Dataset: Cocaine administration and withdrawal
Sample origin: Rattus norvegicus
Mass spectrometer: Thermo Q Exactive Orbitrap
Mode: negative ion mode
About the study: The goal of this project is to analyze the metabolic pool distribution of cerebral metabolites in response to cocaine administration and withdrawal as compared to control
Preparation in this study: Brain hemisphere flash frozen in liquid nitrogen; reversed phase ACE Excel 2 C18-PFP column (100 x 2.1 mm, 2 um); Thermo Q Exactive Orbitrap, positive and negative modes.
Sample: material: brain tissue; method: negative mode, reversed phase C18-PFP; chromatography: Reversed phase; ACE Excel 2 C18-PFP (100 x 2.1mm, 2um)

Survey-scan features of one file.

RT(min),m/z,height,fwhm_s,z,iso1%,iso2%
2.10,348.1,6.9e3,4,-,-,-
2.10,267.2,5.9e3,4,-,-,-
2.11,314.2,1.1e4,2,-,-,-
2.11,221.2,9.6e3,4,-,-,-
2.11,863.4,7.1e3,3,-,-,-
2.11,220.2,5.9e3,2,-,-,-
2.12,363.2,2.9e4,2,1,24,-
2.12,537.1,1.7e4,2,1,32,-
2.12,399.1,1.1e4,2,1,34,-
2.12,727.9,8.6e3,1,-,-,-
2.12,423.7,7.6e3,2,-,-,-
2.12,726.2,7.1e3,3,-,-,-
2.12,887.4,6.1e3,3,1,54,-
2.13,260.1,2.3e4,2,-,-,-
2.13,864.1,2.3e4,3,1,64,-
2.13,236.1,1.8e4,2,1,20,-
2.13,675.2,1.8e4,2,1,52,-
2.13,514.4,1.7e4,2,-,-,-
2.13,164.2,1.5e4,2,-,-,-
2.13,677.1,1.4e4,2,1,39,21
2.13,765.0,7.9e3,4,-,-,-
2.13,424.2,7.2e3,3,1,33,-
2.13,586.9,6.6e3,2,-,-,-
2.13,539.1,6.1e3,2,-,-,-
2.13,329.2,5.8e3,2,-,-,-
2.13,845.2,2.5e4,1,1,46,-
2.13,707.1,1.7e4,3,-,-,-
2.13,212.0,1.2e4,2,-,-,-
2.14,576.2,1.9e4,2,1,37,-
2.14,546.0,1.4e4,3,-,-,-
2.14,288.2,1.4e4,2,1,18,-
2.14,616.1,7.5e3,2,-,-,-
2.14,617.1,6.9e3,2,-,-,-
2.14,720.7,6.3e3,4,-,-,-
2.14,706.3,5.9e3,3,-,-,-
2.15,735.1,3.2e4,2,1,47,-
2.15,645.0,2.8e4,2,-,-,-
2.15,378.1,1.1e4,4,-,-,-
2.15,588.2,8.6e3,6,1,46,-
2.15,897.2,6.5e3,2,-,-,-
